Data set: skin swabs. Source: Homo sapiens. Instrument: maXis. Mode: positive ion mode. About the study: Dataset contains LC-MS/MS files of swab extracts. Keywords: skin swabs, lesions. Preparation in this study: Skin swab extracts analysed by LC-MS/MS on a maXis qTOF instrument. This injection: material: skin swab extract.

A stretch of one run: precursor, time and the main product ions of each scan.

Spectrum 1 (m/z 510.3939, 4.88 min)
201.126  7
210.198  9
226.257  7
228.120  7
256.259  7
332.065  11
348.148  7
373.163  7
385.249  9
445.206  7
492.371  7
508.263  7
508.388  16
510.397  100

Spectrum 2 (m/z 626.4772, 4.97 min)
127.076  11
133.088  15
177.111  11
206.057  9
279.135  9
281.097  14
291.151  10
366.042  9
385.084  9
388.340  33
476.393  9
623.028  15
623.387  10
626.483  100

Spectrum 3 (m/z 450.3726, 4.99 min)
191.140  5
212.238  35
213.239  4
253.128  4
265.090  4
268.159  4
271.211  4
281.253  5
317.043  6
407.327  6
409.349  7
428.747  4
445.073  4
450.378  100

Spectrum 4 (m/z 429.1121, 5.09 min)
142.939  3
149.029  6
193.051  21
194.054  4
246.153  3
254.249  100
255.254  10
268.263  4
298.275  5
329.196  3
341.070  7
385.095  22
386.099  4
429.117  77

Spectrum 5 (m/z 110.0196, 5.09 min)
89.907  17
99.012  100

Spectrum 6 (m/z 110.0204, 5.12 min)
78.003  100
82.995  95
90.009  97
100.007  18
100.025  15

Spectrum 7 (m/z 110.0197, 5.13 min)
90.006  20
97.515  32
98.512  100
99.018  40
110.020  97

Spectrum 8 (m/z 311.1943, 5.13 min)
85.082  14
98.983  31
143.011  100
143.180  13
147.085  14
181.083  16
211.102  9
247.864  14
249.184  19
260.901  15
270.910  18
275.212  24
277.219  19
281.887  10

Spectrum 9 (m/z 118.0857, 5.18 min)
90.904  4
98.072  2
118.089  100

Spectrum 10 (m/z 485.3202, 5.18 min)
187.109  80
228.115  63
245.161  91
250.159  79
263.191  73
277.189  68
295.191  67
301.168  64
326.180  61
357.216  74
379.181  70
381.221  87
383.725  100
465.323  76

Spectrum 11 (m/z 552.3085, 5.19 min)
121.041  84
133.083  59
149.024  65
177.111  96
270.030  67
275.152  52
371.246  65
495.825  55
506.318  100
506.792  87
517.981  57
527.494  58
547.338  56
550.641  90

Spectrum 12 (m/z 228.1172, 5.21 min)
107.087  66
149.129  64
153.088  93
169.985  59
178.133  71
186.952  71
197.115  95
203.003  63
206.087  100
209.183  61

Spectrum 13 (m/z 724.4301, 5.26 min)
104.042  4
243.149  3
299.098  4
385.110  4
388.364  3
405.245  4
437.194  100
437.326  5
438.198  24
598.306  3
665.167  4
672.157  4
678.458  5
721.472  5

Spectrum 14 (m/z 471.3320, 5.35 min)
89.057  8
145.134  8
153.093  10
205.126  8
226.097  7
228.121  100
229.125  21
230.127  7
239.144  7
266.209  10
391.150  9
409.123  6
414.821  10
469.321  11

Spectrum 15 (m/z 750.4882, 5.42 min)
89.062  4
228.119  5
240.240  3
245.177  4
341.798  4
431.312  3
451.258  3
462.211  4
510.935  5
535.398  4
729.531  3
735.061  3
748.540  4
750.497  100

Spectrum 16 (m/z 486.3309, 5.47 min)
85.099  21
147.099  23
179.103  23
217.101  23
219.188  24
223.180  29
329.237  23
400.777  23
411.325  47
439.342  26
440.326  27
453.297  23
484.337  22
486.335  100

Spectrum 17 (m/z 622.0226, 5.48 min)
159.099  3
169.017  4
186.965  3
211.902  3
243.152  4
246.924  4
289.942  4
333.948  4
353.953  7
437.275  4
540.006  10
541.279  4
598.674  4
622.026  100

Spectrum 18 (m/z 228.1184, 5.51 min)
97.070  99
103.086  19
142.991  100
154.833  19
184.119  67
186.953  53
209.981  69

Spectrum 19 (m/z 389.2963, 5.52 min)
163.153  14
241.155  18
254.208  13
254.248  100
255.017  9
255.248  21
295.204  16
316.277  13
348.151  10
351.199  12
362.169  4
373.269  12
387.210  16

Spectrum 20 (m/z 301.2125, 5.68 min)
107.090  27
149.135  24
181.121  29
187.146  23
199.151  6
201.885  30
217.125  26
243.218  29
253.203  41
256.207  31
257.224  67
284.171  15
285.223  21
301.209  100

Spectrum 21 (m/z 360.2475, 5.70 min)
163.108  20
175.147  22
212.239  26
255.242  86
256.228  100
256.268  29
271.200  26
314.158  33
315.195  58
316.198  28
318.299  99
319.227  38
342.163  34
342.214  23

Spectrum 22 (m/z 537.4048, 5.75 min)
89.058  28
101.060  25
107.977  27
212.233  39
255.239  40
256.112  24
258.159  33
303.136  24
416.197  29
451.123  25
457.227  29
494.404  100
495.305  24
495.418  48

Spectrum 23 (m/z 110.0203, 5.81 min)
87.006  100
110.018  80

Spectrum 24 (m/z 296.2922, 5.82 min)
161.093  12
188.138  15
202.109  22
237.223  13
278.022  21
296.294  100

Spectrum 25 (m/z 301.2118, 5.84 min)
82.949  73
133.104  73
139.112  80
149.129  60
187.125  71
195.134  72
205.123  65
208.075  100
219.139  56
240.235  72
255.201  64
260.089  55
281.270  72
282.283  94

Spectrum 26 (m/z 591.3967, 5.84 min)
89.063  72
133.086  100
205.142  65
277.216  64
300.295  73
314.293  75
319.220  77
321.228  54
326.250  56
438.238  76
473.261  59
550.289  59
573.357  74
588.400  92

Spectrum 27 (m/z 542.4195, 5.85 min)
143.112  46
161.965  68
186.081  45
207.122  61
228.117  100
229.125  45
247.900  57
255.172  51
282.277  45
363.181  53
432.243  47
508.317  62
525.277  49
540.830  45

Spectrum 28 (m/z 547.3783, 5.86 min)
87.045  5
107.968  5
220.147  6
221.148  6
226.105  5
228.123  13
342.213  6
359.222  6
394.189  5
468.398  5
538.497  5
544.383  6
545.324  9
547.381  100

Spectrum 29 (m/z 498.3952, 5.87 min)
103.076  21
127.150  18
147.101  16
187.148  33
191.133  15
228.120  15
300.708  15
338.108  15
412.013  16
419.311  16
481.376  32
482.369  22
496.332  17
498.396  100

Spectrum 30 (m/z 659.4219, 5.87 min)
117.090  27
135.102  26
153.097  35
175.097  26
243.155  25
279.155  25
340.022  29
341.207  100
342.212  61
419.153  33
585.874  24
621.399  25
640.469  40
659.416  61

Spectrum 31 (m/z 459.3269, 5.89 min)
137.133  7
164.139  5
255.156  4
309.211  5
310.241  5
325.217  7
337.142  6
339.236  6
373.135  5
393.180  4
439.389  5
457.287  6
457.313  5
459.330  100

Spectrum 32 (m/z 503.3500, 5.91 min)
115.071  52
147.110  56
187.150  91
209.101  50
234.189  68
349.197  87
361.192  52
409.322  99
451.195  74
456.763  51
469.323  60
491.803  63
496.313  60
501.302  100

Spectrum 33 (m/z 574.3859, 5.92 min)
131.074  13
156.073  17
177.117  11
179.127  10
412.195  10
477.051  10
499.052  10
516.392  29
537.319  14
547.320  12
566.865  15
572.293  10
572.379  20
574.390  100

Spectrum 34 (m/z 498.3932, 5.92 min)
133.085  100
146.982  35
175.152  35
178.111  43
228.123  34
230.226  36
250.227  35
265.157  39
373.130  42
407.166  32
481.371  93
481.420  36
496.355  41
498.387  55

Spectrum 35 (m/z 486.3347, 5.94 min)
87.042  31
89.055  34
133.087  31
134.093  39
177.112  26
183.130  36
221.135  37
266.176  29
272.181  25
273.209  23
377.184  25
407.326  28
484.390  43
486.338  100

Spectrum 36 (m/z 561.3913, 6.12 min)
85.067  3
100.085  3
133.086  6
147.098  3
199.091  3
244.152  4
248.861  3
281.191  3
294.860  3
307.212  4
507.207  3
558.398  8
559.281  13
561.394  100

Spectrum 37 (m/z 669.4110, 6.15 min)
89.061  2
151.104  2
177.113  4
184.110  2
245.171  2
270.232  2
331.173  2
343.230  2
440.043  2
571.310  3
597.326  5
622.024  2
667.425  2
669.417  100

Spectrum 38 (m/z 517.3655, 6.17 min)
89.055  4
133.086  7
166.099  3
177.112  5
233.192  4
247.167  3
261.182  3
265.165  6
277.219  4
358.175  4
371.205  3
467.350  4
515.358  11
517.373  100

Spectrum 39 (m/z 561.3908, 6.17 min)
133.088  5
165.087  3
185.076  3
227.197  2
233.189  5
234.201  4
277.201  2
277.225  2
321.864  2
366.304  3
501.128  2
558.422  3
559.373  10
561.396  100

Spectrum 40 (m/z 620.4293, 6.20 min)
133.087  75
143.105  50
171.950  58
271.066  48
277.213  60
344.065  50
415.986  55
472.363  61
473.362  49
540.009  58
595.362  58
603.417  100
617.368  52
618.085  52

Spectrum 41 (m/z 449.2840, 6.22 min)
123.123  11
125.128  6
157.090  7
161.127  9
171.169  6
205.148  8
228.109  6
240.245  9
249.180  8
259.234  8
273.249  7
394.329  7
399.768  7
449.289  100

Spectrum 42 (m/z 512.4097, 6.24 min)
133.085  66
152.087  30
167.104  41
229.217  33
261.222  26
281.162  32
307.210  32
343.271  30
385.290  53
430.329  41
464.290  27
495.393  60
496.397  46
512.417  100

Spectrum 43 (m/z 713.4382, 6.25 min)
89.058  7
127.085  6
133.084  6
134.087  5
185.154  7
197.056  5
365.206  6
393.306  5
564.842  8
595.404  5
609.620  5
662.887  6
710.918  7
713.447  100

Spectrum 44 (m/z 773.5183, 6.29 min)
131.072  7
133.087  11
177.113  7
227.199  97
228.204  15
243.155  6
277.184  5
359.276  5
668.895  5
696.613  5
760.334  6
769.483  5
771.482  100
773.525  26

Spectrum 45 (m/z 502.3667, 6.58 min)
89.063  12
121.065  21
133.084  16
165.091  6
177.112  21
199.086  6
209.112  8
247.206  18
253.146  7
359.209  32
485.346  100
486.348  23
499.328  10
502.371  81

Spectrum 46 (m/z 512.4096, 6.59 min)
103.076  4
133.084  23
177.110  9
216.203  4
221.138  7
239.147  4
327.202  100
328.207  9
329.206  5
374.927  4
495.393  21
509.338  16
510.337  9
510.376  4

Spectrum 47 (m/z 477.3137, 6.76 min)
124.081  3
131.110  3
133.092  3
165.090  2
197.095  3
199.126  4
221.123  3
257.170  3
282.282  3
283.280  4
474.345  4
475.307  28
475.808  17
477.318  100

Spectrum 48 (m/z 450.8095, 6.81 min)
89.060  41
148.048  40
177.109  100
260.105  43
267.164  34
289.154  34
303.163  35
349.217  51
351.203  52
352.211  42
352.704  47
362.721  48
371.196  38
448.270  44

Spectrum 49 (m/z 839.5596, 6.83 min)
177.109  2
228.115  2
271.922  2
363.162  2
397.279  2
399.133  2
400.189  2
519.868  2
752.526  2
779.544  2
835.620  4
837.553  12
837.613  3
839.570  100

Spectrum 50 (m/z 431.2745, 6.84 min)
89.058  35
142.068  32
166.092  62
172.994  36
216.205  38
228.120  100
252.178  48
282.286  33
363.253  42
371.005  35
372.227  33
380.349  33
396.286  36
429.323  50

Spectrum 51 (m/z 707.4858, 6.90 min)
89.061  7
133.085  10
175.129  8
191.132  9
215.195  6
247.213  5
273.247  6
375.196  8
445.214  6
703.569  5
703.752  6
705.479  21
705.982  5
707.486  100

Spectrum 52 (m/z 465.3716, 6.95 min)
89.060  14
133.087  26
177.112  16
228.192  3
239.148  4
283.177  100
284.178  16

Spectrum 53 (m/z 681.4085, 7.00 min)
154.880  6
199.096  8
231.124  8
249.945  6
328.675  8
359.186  9
415.237  6
447.241  6
475.319  7
479.311  6
678.420  8
678.461  7
679.442  14
681.413  100

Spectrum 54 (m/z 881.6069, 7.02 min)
101.062  1
193.082  1
228.114  1
281.114  1
406.252  1
456.340  1
527.363  1
547.362  1
551.328  1
860.149  1
877.576  1
877.675  2
878.663  2
881.614  100

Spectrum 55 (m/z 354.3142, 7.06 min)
99.064  60
111.118  38
117.076  32
129.074  26
198.198  18
226.101  16
285.253  18
295.295  23
314.303  25
331.301  41
332.303  38
336.317  16
352.321  17
354.319  100

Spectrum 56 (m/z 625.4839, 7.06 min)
103.076  23
115.073  28
131.104  29
229.216  57
243.230  42
263.190  23
273.241  27
287.257  49
302.217  25
464.353  24
622.365  27
623.042  44
623.378  94
625.479  100

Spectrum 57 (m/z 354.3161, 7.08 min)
113.080  8
129.076  10
147.080  5
193.919  5
206.953  7
245.241  8
251.265  5
269.090  8
295.279  10
313.138  6
313.281  11
331.303  62
332.303  19
354.320  100

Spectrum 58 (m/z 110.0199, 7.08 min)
87.008  92
98.006  100
98.903  33

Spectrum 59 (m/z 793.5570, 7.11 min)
129.093  1
238.036  1
345.268  1
372.174  1
449.032  1
529.243  1
531.792  1
575.915  1
702.925  1
750.514  1
752.037  1
790.506  1
791.180  1
793.564  100

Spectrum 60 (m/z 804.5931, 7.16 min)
89.065  46
133.087  71
177.112  100
249.098  40
313.718  43
335.245  41
519.276  40
547.336  56
591.368  54
598.395  47
613.117  43
633.194  39
749.541  51
801.412  87

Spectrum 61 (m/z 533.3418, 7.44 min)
87.082  12
103.074  10
117.033  13
209.141  12
236.162  12
289.210  14
308.112  14
325.270  13
367.272  14
395.266  14
495.346  15
515.361  11
531.351  11
533.348  100

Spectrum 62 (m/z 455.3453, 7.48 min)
109.104  23
163.148  42
173.131  27
177.168  58
201.163  48
203.180  60
247.163  29
248.163  34
259.173  26
261.180  45
409.351  52
410.350  31
437.339  100
438.342  71

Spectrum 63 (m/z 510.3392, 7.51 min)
85.103  5
117.091  6
125.141  4
143.103  5
145.090  4
147.053  4
148.113  7
165.164  5
191.127  7
213.230  5
217.956  4
257.195  5
393.715  4
510.342  100

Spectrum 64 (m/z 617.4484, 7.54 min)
158.086  70
175.111  66
205.190  75
227.215  74
271.165  66
282.184  70
293.195  69
346.729  93
349.301  86
365.250  74
419.222  79
601.536  100
613.431  73
615.401  77

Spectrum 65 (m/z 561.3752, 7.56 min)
133.089  9
147.106  9
159.137  5
177.115  7
191.127  13
279.180  5
293.188  4
316.225  5
335.288  5
550.378  5
558.359  6
558.888  7
559.416  39
561.378  100

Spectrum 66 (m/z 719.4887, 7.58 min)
129.088  43
150.133  48
179.128  44
192.137  55
202.049  55
208.164  49
261.163  56
291.205  42
345.260  51
375.137  69
443.310  46
639.401  42
703.488  42
717.457  100

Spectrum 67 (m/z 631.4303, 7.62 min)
83.086  46
89.062  50
101.063  39
145.124  67
178.140  41
185.153  51
228.118  45
301.227  40
323.218  42
336.269  42
351.237  45
504.872  48
628.409  100
628.915  41

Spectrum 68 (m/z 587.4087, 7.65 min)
87.082  9
103.078  13
117.089  8
129.096  8
175.131  14
190.111  8
191.121  8
205.204  9
272.966  9
287.144  9
365.252  19
562.599  11
584.377  9
587.409  100

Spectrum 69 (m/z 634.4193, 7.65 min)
113.057  5
117.093  5
192.138  5
233.176  5
249.174  7
279.701  6
331.148  5
337.247  8
362.776  5
631.428  9
631.934  11
632.442  9
632.491  7
634.421  100

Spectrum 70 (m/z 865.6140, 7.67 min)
186.193  1
250.186  2
279.163  2
446.685  1
531.882  1
534.332  2
711.371  1
725.420  1
861.691  1
862.048  2
862.589  1
863.061  2
863.604  2
865.621  100

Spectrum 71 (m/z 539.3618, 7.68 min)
89.061  6
133.084  5
145.087  5
170.999  6
185.197  5
286.009  5
287.240  5
338.739  5
417.240  6
478.407  5
528.865  5
536.872  5
537.317  11
539.365  100

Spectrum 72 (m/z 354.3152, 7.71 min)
95.017  15
101.041  7
102.059  7
113.099  9
115.061  6
155.184  9
264.905  6
267.005  7
313.296  18
331.305  100
332.301  17
336.304  8
337.315  6
354.317  94

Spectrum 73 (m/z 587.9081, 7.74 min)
89.059  85
94.073  95
147.099  80
183.173  57
233.174  65
374.266  98
381.103  57
386.749  72
419.240  64
432.273  64
452.417  63
529.357  77
579.374  83
587.915  100

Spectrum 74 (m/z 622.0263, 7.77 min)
85.059  15
133.088  9
147.099  12
229.212  13
289.937  14
291.219  11
338.343  10
345.226  10
393.979  12
540.006  12
591.386  13
619.394  20
619.452  16
622.027  100

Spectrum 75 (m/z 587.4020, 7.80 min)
101.065  13
103.072  13
157.121  14
175.141  19
177.110  21
276.724  12
285.162  16
301.714  12
381.124  12
464.363  15
509.185  14
533.315  13
546.294  13
587.407  100

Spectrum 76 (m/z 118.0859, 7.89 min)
117.061  14
118.087  100
118.111  10
118.121  13

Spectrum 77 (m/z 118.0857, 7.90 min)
118.085  100
118.126  20

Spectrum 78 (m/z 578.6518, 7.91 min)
117.092  7
129.089  8
133.088  8
190.068  8
198.028  7
226.104  8
291.274  7
343.217  7
386.119  8
533.311  6
563.345  7
576.387  13
577.054  9
578.659  100

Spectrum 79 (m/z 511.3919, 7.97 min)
103.081  8
133.063  9
135.081  9
163.113  11
177.125  8
228.117  14
235.178  9
261.220  100
319.265  28
320.272  9
385.268  11
441.784  8
509.338  8
511.396  10

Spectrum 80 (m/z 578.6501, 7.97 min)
175.131  36
234.004  38
282.287  27
314.825  72
326.375  100
327.377  36
389.245  27
493.422  31
532.898  24
535.121  33
557.712  25
575.427  39
576.434  55
576.887  65

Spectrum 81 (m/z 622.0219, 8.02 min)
337.170  9
371.975  8
393.965  23
415.973  11
478.001  15
515.992  9
530.460  10
551.538  9
558.018  16
590.380  8
619.406  23
619.926  40
620.448  9
622.028  100

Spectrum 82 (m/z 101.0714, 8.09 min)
100.116  5
101.057  22
101.075  100

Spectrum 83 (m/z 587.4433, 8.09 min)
175.094  13
175.132  7
215.170  12
227.122  8
227.197  8
244.239  13
281.175  10
322.787  7
340.103  8
431.257  8
473.900  9
489.152  7
555.351  12
587.445  100

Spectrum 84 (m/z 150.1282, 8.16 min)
119.086  26
150.127  100

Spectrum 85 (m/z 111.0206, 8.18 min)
99.013  100

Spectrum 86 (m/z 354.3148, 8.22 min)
99.062  5
111.062  7
113.077  6
117.073  5
129.070  4
131.089  9
147.084  5
228.129  4
295.283  17
313.295  22
331.302  56
331.920  5
332.304  27
354.318  100

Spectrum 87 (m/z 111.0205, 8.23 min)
92.049  81
111.020  100

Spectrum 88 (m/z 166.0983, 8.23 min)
124.064  16
124.086  24
125.089  21
125.104  20
166.097  100

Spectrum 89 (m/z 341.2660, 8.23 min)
337.328  7
339.163  4
339.251  31
339.345  40
341.263  100

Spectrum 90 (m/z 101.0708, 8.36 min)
100.110  23
101.073  100

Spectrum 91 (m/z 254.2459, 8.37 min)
196.863  22
213.236  19
226.109  13
254.249  100
